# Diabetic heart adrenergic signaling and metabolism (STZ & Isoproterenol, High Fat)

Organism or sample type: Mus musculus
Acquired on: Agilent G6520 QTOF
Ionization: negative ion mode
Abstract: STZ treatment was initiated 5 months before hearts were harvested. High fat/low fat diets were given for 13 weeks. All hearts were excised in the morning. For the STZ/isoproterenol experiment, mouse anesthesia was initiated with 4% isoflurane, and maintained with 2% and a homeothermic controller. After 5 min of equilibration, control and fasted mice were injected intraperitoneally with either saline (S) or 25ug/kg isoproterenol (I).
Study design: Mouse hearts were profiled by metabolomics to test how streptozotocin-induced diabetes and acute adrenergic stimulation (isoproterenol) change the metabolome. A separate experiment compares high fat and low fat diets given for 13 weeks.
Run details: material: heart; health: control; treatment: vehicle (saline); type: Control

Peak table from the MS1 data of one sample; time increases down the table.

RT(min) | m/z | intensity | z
18.92 | 300.033 | 2.7e3 | -
18.94 | 117.009 | 3.4e3 | -
18.94 | 134.884 | 8.5e2 | -
18.95 | 138.980 | 1.5e3 | -
18.95 | 201.101 | 8.4e2 | -
18.97 | 313.953 | 1.8e3 | -
18.99 | 235.978 | 3.3e3 | -
18.99 | 308.976 | 2.4e3 | -
18.99 | 159.001 | 1.5e3 | -
18.99 | 157.001 | 1.4e3 | -
18.99 | 600.087 | 1.3e3 | -
18.99 | 138.977 | 1.0e3 | -
18.99 | 170.958 | 1.0e3 | -
19.00 | 278.023 | 1.7e3 | -
19.00 | 174.959 | 1.1e3 | -
19.00 | 565.025 | 1.1e3 | -
19.00 | 386.953 | 1.0e3 | -
19.00 | 72.988 | 1.0e3 | -
19.00 | 215.115 | 9.6e2 | -
19.00 | 542.045 | 8.9e2 | -
19.02 | 154.983 | 2.1e3 | -
19.02 | 74.018 | 1.7e3 | -
19.02 | 489.253 | 9.2e2 | -
19.04 | 240.988 | 1.8e3 | -
19.04 | 392.925 | 1.4e3 | 1
19.04 | 434.275 | 7.9e2 | -
19.05 | 257.910 | 8.2e2 | -
19.07 | 408.265 | 1.1e3 | -
19.10 | 318.963 | 9.8e2 | -
19.10 | 959.938 | 8.1e2 | -
19.13 | 395.071 | 2.0e3 | -
19.13 | 568.042 | 1.3e3 | -
19.13 | 174.046 | 8.4e2 | -
19.15 | 598.011 | 2.8e3 | 1
19.17 | 208.923 | 3.1e3 | 1
19.17 | 283.250 | 1.3e3 | -
19.17 | 346.039 | 8.4e2 | -
19.18 | 338.051 | 2.6e3 | -
19.18 | 261.026 | 2.2e3 | -
19.18 | 310.887 | 8.6e2 | -
19.20 | 261.023 | 2.0e3 | -
19.20 | 481.083 | 1.5e3 | 1
19.20 | 354.043 | 1.2e3 | -
19.22 | 489.018 | 1.3e3 | -
19.22 | 273.023 | 1.3e3 | -
19.22 | 489.256 | 1.1e3 | -
19.22 | 146.035 | 9.5e2 | -
19.23 | 286.952 | 3.4e3 | -
19.23 | 348.929 | 1.3e3 | -
19.23 | 247.038 | 1.2e3 | -
19.23 | 160.951 | 1.1e3 | -
19.23 | 156.933 | 9.5e2 | -
19.23 | 618.058 | 9.2e2 | -
19.23 | 540.899 | 9.1e2 | -
19.23 | 255.072 | 8.2e2 | -
19.25 | 462.923 | 4.3e3 | 1
19.25 | 78.953 | 3.4e3 | -
19.25 | 480.990 | 2.5e3 | -
19.25 | 444.913 | 2.1e3 | 1
19.25 | 392.932 | 1.6e3 | -
19.25 | 174.943 | 1.4e3 | -
19.25 | 332.968 | 1.4e3 | -
19.25 | 410.942 | 1.2e3 | -
19.25 | 463.922 | 8.6e2 | -
19.27 | 243.016 | 3.2e3 | -
19.27 | 288.949 | 1.8e3 | -
19.27 | 351.042 | 1.4e3 | -
19.27 | 302.933 | 1.2e3 | -
19.27 | 522.889 | 8.6e2 | -
19.27 | 482.955 | 8.4e2 | -
19.27 | 536.072 | 7.9e2 | -
19.28 | 310.998 | 9.3e2 | -
19.28 | 168.975 | 8.1e2 | -
19.30 | 212.950 | 1.8e3 | -
19.30 | 587.082 | 1.1e3 | -
19.32 | 192.977 | 2.2e3 | -
19.32 | 248.970 | 1.7e3 | -
19.32 | 343.002 | 1.5e3 | -
19.35 | 391.553 | 1.5e3 | 2
19.35 | 283.248 | 1.5e3 | -
19.35 | 404.918 | 9.9e2 | -
19.37 | 172.995 | 2.9e3 | -
19.37 | 111.001 | 1.4e3 | -
19.37 | 495.039 | 1.1e3 | -
19.38 | 210.919 | 2.0e3 | -
19.38 | 822.073 | 1.5e3 | 1
19.38 | 264.024 | 1.4e3 | -
19.38 | 198.983 | 1.3e3 | -
19.38 | 129.012 | 9.3e2 | -
19.42 | 807.091 | 1.8e3 | -
19.42 | 828.958 | 1.1e3 | -
19.43 | 481.013 | 1.6e3 | -
19.43 | 231.003 | 1.5e3 | -
19.45 | 196.893 | 1.0e3 | -
19.48 | 134.038 | 2.7e3 | -
19.48 | 194.897 | 2.2e3 | -
19.48 | 214.902 | 1.1e3 | -
19.48 | 266.075 | 8.4e2 | -
19.50 | 206.055 | 2.4e3 | -
19.50 | 266.925 | 1.9e3 | -
19.50 | 434.279 | 9.0e2 | -
19.52 | 295.079 | 1.3e3 | -
19.52 | 564.026 | 1.1e3 | -
19.52 | 138.933 | 9.8e2 | -
19.53 | 309.086 | 4.2e3 | 1
19.53 | 134.904 | 1.7e3 | -
19.53 | 564.032 | 9.8e2 | -
19.55 | 118.934 | 3.4e3 | -
19.55 | 252.900 | 2.7e3 | -
19.55 | 513.021 | 2.4e3 | 1
19.55 | 336.882 | 1.9e3 | -
19.55 | 330.879 | 1.0e3 | -
19.55 | 275.010 | 1.0e3 | -
19.55 | 216.898 | 8.1e2 | -
19.57 | 435.046 | 1.6e3 | -
19.57 | 747.036 | 9.8e2 | -
19.57 | 312.891 | 8.3e2 | -
19.58 | 478.962 | 2.1e3 | -
19.58 | 324.929 | 1.3e3 | -
19.58 | 420.977 | 9.7e2 | -
19.60 | 230.008 | 2.4e3 | -
19.60 | 478.959 | 2.0e3 | -
19.60 | 236.009 | 1.9e3 | -
19.60 | 731.065 | 1.6e3 | 1
19.60 | 262.991 | 1.5e3 | -
19.60 | 344.994 | 1.4e3 | -
19.60 | 400.987 | 1.4e3 | -
19.60 | 386.014 | 1.2e3 | -
19.60 | 612.339 | 9.9e2 | -
19.62 | 143.037 | 1.0e3 | -
19.62 | 382.972 | 9.6e2 | -
19.62 | 935.146 | 8.9e2 | -
19.62 | 365.913 | 8.5e2 | -
19.62 | 306.556 | 8.2e2 | -
19.62 | 661.097 | 8.1e2 | -
19.63 | 651.072 | 2.4e3 | -
19.63 | 677.063 | 9.8e2 | -
19.63 | 354.029 | 9.4e2 | -
19.65 | 272.074 | 3.7e3 | 1
19.65 | 655.081 | 3.7e3 | 1
19.65 | 366.908 | 3.0e3 | 1
19.65 | 338.032 | 1.0e3 | -
19.65 | 504.054 | 1.0e3 | -
19.67 | 671.053 | 3.4e3 | 1
19.67 | 650.074 | 2.3e3 | -
19.67 | 270.926 | 1.5e3 | -
19.67 | 348.900 | 9.6e2 | -
19.67 | 508.088 | 8.2e2 | -
19.68 | 693.036 | 9.1e2 | -
19.68 | 171.054 | 8.1e2 | -
19.70 | 198.943 | 3.6e3 | 1
19.70 | 434.275 | 8.7e2 | -
19.72 | 258.907 | 3.1e3 | -
19.72 | 247.033 | 1.7e3 | -
19.72 | 455.074 | 1.6e3 | 1
19.72 | 272.868 | 1.1e3 | -
19.72 | 259.009 | 9.6e2 | -
19.75 | 292.876 | 2.7e3 | -
19.75 | 194.896 | 2.1e3 | -
19.76 | 287.917 | 9.1e2 | -
19.78 | 234.909 | 2.9e3 | 1
19.78 | 214.902 | 2.1e3 | -
19.78 | 364.871 | 1.5e3 | -
19.78 | 310.885 | 1.5e3 | -
19.78 | 983.962 | 1.3e3 | -
19.78 | 174.946 | 1.1e3 | -
19.78 | 257.911 | 1.0e3 | -
19.78 | 643.092 | 1.0e3 | -
19.78 | 265.062 | 8.8e2 | -
19.80 | 233.911 | 3.0e3 | -
19.80 | 196.892 | 1.4e3 | -
19.81 | 138.930 | 1.2e3 | -
19.83 | 116.951 | 1.0e3 | -
19.86 | 359.083 | 1.1e3 | -
19.86 | 959.945 | 8.4e2 | -
19.86 | 260.900 | 8.0e2 | -
19.90 | 244.998 | 3.0e3 | -
19.90 | 304.045 | 2.9e3 | -
19.90 | 423.008 | 1.1e3 | -
19.90 | 527.987 | 9.4e2 | -
19.91 | 753.039 | 1.3e3 | 1
19.91 | 406.999 | 1.2e3 | -
19.93 | 210.988 | 4.0e3 | -
19.93 | 562.957 | 1.4e3 | -
19.93 | 138.971 | 1.3e3 | -
19.93 | 372.035 | 1.3e3 | -
19.93 | 150.970 | 1.2e3 | -
19.93 | 657.937 | 1.0e3 | -
19.93 | 1112.945 | 1.0e3 | -
19.95 | 360.056 | 3.2e3 | -
19.95 | 192.979 | 1.5e3 | -
19.95 | 390.001 | 1.3e3 | -
19.95 | 383.040 | 1.3e3 | -
19.95 | 386.002 | 1.0e3 | -
19.95 | 441.948 | 8.6e2 | -
19.96 | 450.010 | 3.2e3 | 1
19.96 | 428.027 | 2.6e3 | -
19.96 | 517.011 | 1.4e3 | -
19.96 | 730.086 | 1.1e3 | -
19.96 | 432.001 | 1.1e3 | -
19.96 | 717.058 | 1.1e3 | -
19.96 | 737.052 | 1.0e3 | -
19.96 | 439.031 | 1.0e3 | -
19.98 | 419.967 | 2.8e3 | -
19.98 | 731.046 | 2.8e3 | 1
19.98 | 753.049 | 1.6e3 | 1
19.98 | 421.964 | 1.3e3 | -
19.98 | 483.974 | 1.3e3 | -
19.98 | 639.926 | 1.2e3 | 1
19.98 | 509.976 | 1.2e3 | -
19.98 | 513.020 | 9.7e2 | -
19.98 | 653.114 | 9.4e2 | -
19.98 | 1062.122 | 8.9e2 | 1
19.98 | 597.981 | 8.3e2 | -
20.00 | 561.953 | 3.7e3 | -
20.00 | 704.123 | 1.6e3 | -
20.00 | 435.045 | 9.6e2 | -
20.00 | 707.108 | 8.5e2 | -
20.01 | 604.042 | 1.3e3 | -
20.01 | 603.935 | 1.2e3 | -
20.01 | 516.027 | 1.0e3 | -
20.03 | 576.049 | 2.7e3 | 1
20.03 | 588.050 | 1.5e3 | -
20.03 | 828.959 | 1.1e3 | -
20.03 | 291.069 | 1.0e3 | -
20.03 | 487.970 | 9.1e2 | -
20.03 | 523.946 | 7.9e2 | -
20.05 | 481.966 | 3.6e3 | 1
20.05 | 485.965 | 1.5e3 | -
20.06 | 563.962 | 4.3e3 | 1
20.06 | 459.029 | 2.2e3 | -
20.08 | 459.979 | 2.9e3 | -
20.08 | 585.946 | 8.6e2 | -
20.10 | 114.925 | 3.0e3 | -
20.10 | 200.933 | 1.1e3 | -
20.11 | 121.021 | 2.1e3 | -
20.13 | 1033.900 | 2.7e3 | 1
20.13 | 165.009 | 1.2e3 | -
20.15 | 232.893 | 4.4e3 | -
20.15 | 356.837 | 3.1e3 | -
20.15 | 291.011 | 8.1e2 | -
20.16 | 96.962 | 2.9e3 | -
20.16 | 254.962 | 2.0e3 | -
20.16 | 352.841 | 1.8e3 | -
20.16 | 318.859 | 1.2e3 | -
20.16 | 280.894 | 1.1e3 | -
20.18 | 118.943 | 2.7e3 | -
20.18 | 330.866 | 2.1e3 | -
20.18 | 316.861 | 1.5e3 | -
20.18 | 454.804 | 1.4e3 | -
20.18 | 298.852 | 1.2e3 | -
20.18 | 318.856 | 1.1e3 | -
20.18 | 428.832 | 8.2e2 | -
20.20 | 78.953 | 4.5e3 | -
20.20 | 158.920 | 1.6e3 | -
20.20 | 414.824 | 1.2e3 | -
20.20 | 297.856 | 9.9e2 | -
20.20 | 496.766 | 8.5e2 | -
20.21 | 412.853 | 9.3e2 | -
20.23 | 450.814 | 1.6e3 | -
20.23 | 376.824 | 1.3e3 | -
20.23 | 196.902 | 8.4e2 | -
20.25 | 394.828 | 2.2e3 | -
20.25 | 237.889 | 1.0e3 | -
20.25 | 452.791 | 8.6e2 | -
20.25 | 262.886 | 8.2e2 | -
20.26 | 436.799 | 2.5e3 | -
20.26 | 1017.929 | 2.2e3 | -
20.26 | 178.875 | 1.5e3 | -
20.26 | 315.867 | 1.0e3 | -
20.26 | 514.758 | 8.5e2 | -
20.28 | 394.825 | 2.2e3 | -
20.28 | 214.879 | 1.5e3 | -
20.30 | 336.870 | 3.2e3 | 1
20.30 | 318.860 | 1.2e3 | -
20.30 | 291.016 | 8.2e2 | -
20.31 | 360.857 | 1.0e3 | -
20.31 | 178.957 | 9.4e2 | -
20.35 | 241.130 | 1.1e3 | -
20.35 | 505.236 | 9.8e2 | -
20.36 | 356.832 | 3.0e3 | -
20.36 | 291.063 | 1.2e3 | -
20.36 | 472.797 | 8.1e2 | -
20.38 | 374.829 | 4.3e3 | -
20.38 | 276.877 | 1.6e3 | -
20.38 | 340.859 | 1.1e3 | -
20.38 | 256.887 | 9.0e2 | -
20.38 | 531.251 | 8.8e2 | -
20.40 | 330.873 | 2.1e3 | -
20.41 | 476.804 | 1.2e3 | 1
20.41 | 396.833 | 1.1e3 | -
20.41 | 220.886 | 9.1e2 | -
20.41 | 292.870 | 8.1e2 | -
20.43 | 358.864 | 1.3e3 | -
20.43 | 297.854 | 1.2e3 | -
20.43 | 316.864 | 1.2e3 | -
20.44 | 176.035 | 8.0e2 | -
20.46 | 194.927 | 3.0e3 | -
20.46 | 272.868 | 1.1e3 | -
20.46 | 326.971 | 8.3e2 | -
20.48 | 434.801 | 2.4e3 | -
20.48 | 392.841 | 1.5e3 | -
20.48 | 375.829 | 8.2e2 | -
20.49 | 352.837 | 1.4e3 | -
20.49 | 274.864 | 1.3e3 | -
20.49 | 237.891 | 1.1e3 | -
20.49 | 315.865 | 1.1e3 | -
20.49 | 461.250 | 8.9e2 | -
20.51 | 256.890 | 8.9e2 | -
20.53 | 238.891 | 1.2e3 | -
20.54 | 291.068 | 1.3e3 | -
20.56 | 156.925 | 2.8e3 | -
20.58 | 175.935 | 9.0e2 | -
20.61 | 232.903 | 3.6e3 | -
20.61 | 338.867 | 1.7e3 | -
20.61 | 158.925 | 9.5e2 | -
20.63 | 196.907 | 1.1e3 | -
20.64 | 260.897 | 1.3e3 | -
20.66 | 336.876 | 1.8e3 | -
20.68 | 313.875 | 1.8e3 | -
20.68 | 432.805 | 1.7e3 | -
20.69 | 390.849 | 2.9e3 | -
20.69 | 152.918 | 1.1e3 | -
20.69 | 201.013 | 8.4e2 | -
20.71 | 432.802 | 1.8e3 | -
20.71 | 338.872 | 1.7e3 | -
20.71 | 354.832 | 1.6e3 | -
20.71 | 178.952 | 1.1e3 | -
20.71 | 315.871 | 9.0e2 | -
20.73 | 235.900 | 1.7e3 | -
20.74 | 372.839 | 3.8e3 | 1
20.74 | 330.881 | 2.5e3 | -
20.74 | 295.865 | 1.3e3 | -
20.78 | 262.991 | 3.4e3 | 1
20.79 | 384.948 | 1.2e3 | -
20.79 | 352.841 | 1.2e3 | -
20.79 | 337.876 | 8.5e2 | -
20.81 | 983.962 | 1.3e3 | -
20.81 | 278.905 | 8.8e2 | -
20.88 | 306.061 | 4.1e3 | -
20.88 | 350.844 | 1.0e3 | -
20.88 | 337.879 | 1.0e3 | -
20.89 | 332.847 | 1.0e3 | -
20.89 | 195.893 | 8.0e2 | -
20.91 | 196.899 | 1.4e3 | -
20.91 | 260.899 | 8.8e2 | -
20.94 | 307.063 | 8.4e2 | -
20.94 | 1112.953 | 8.1e2 | -
20.96 | 461.252 | 1.1e3 | -
20.98 | 396.845 | 1.3e3 | -
20.99 | 332.842 | 8.8e2 | -
21.03 | 292.877 | 3.4e3 | -
21.04 | 112.929 | 9.0e2 | -
21.06 | 489.255 | 1.1e3 | -
21.06 | 366.869 | 9.6e2 | -
21.07 | 156.934 | 1.2e3 | -
21.09 | 136.928 | 2.7e3 | -
21.09 | 1112.942 | 9.1e2 | -
21.11 | 364.872 | 1.9e3 | 1
21.11 | 312.889 | 1.5e3 | -
21.12 | 310.887 | 2.3e3 | -
21.12 | 476.072 | 1.5e3 | -
21.12 | 268.887 | 1.0e3 | -
21.12 | 259.906 | 8.5e2 | -
21.14 | 287.898 | 1.4e3 | -
21.16 | 214.902 | 2.0e3 | -
21.16 | 173.946 | 1.6e3 | -
21.16 | 366.874 | 9.1e2 | -
21.17 | 233.911 | 3.7e3 | -
21.17 | 293.877 | 8.8e2 | -
21.19 | 288.896 | 4.0e3 | -
21.19 | 487.261 | 1.3e3 | -
21.21 | 338.878 | 9.2e2 | -
21.22 | 198.942 | 1.9e3 | -
21.22 | 344.093 | 8.3e2 | -
21.24 | 358.108 | 1.7e3 | -
21.24 | 461.250 | 1.3e3 | -
21.26 | 509.071 | 3.1e3 | 1
21.27 | 384.014 | 4.2e3 | -
21.27 | 283.249 | 1.3e3 | -
21.29 | 273.869 | 3.3e3 | -
21.29 | 196.893 | 2.9e3 | -
21.29 | 136.883 | 2.7e3 | -
21.29 | 274.868 | 2.7e3 | -
21.29 | 247.042 | 1.6e3 | -
21.29 | 399.989 | 1.5e3 | -
21.29 | 440.008 | 1.3e3 | -
21.29 | 419.989 | 8.8e2 | -
21.29 | 428.817 | 7.9e2 | -
21.31 | 350.844 | 3.8e3 | 1
21.31 | 159.881 | 1.2e3 | -
21.31 | 270.877 | 8.5e2 | -
21.32 | 747.295 | 2.3e3 | 1
21.32 | 732.051 | 2.2e3 | -
21.32 | 428.822 | 9.1e2 | -
21.34 | 1058.109 | 1.0e3 | 1
21.34 | 748.022 | 8.5e2 | -
21.37 | 445.996 | 9.7e2 | -
21.39 | 96.962 | 1.8e3 | -
21.39 | 371.007 | 1.6e3 | -
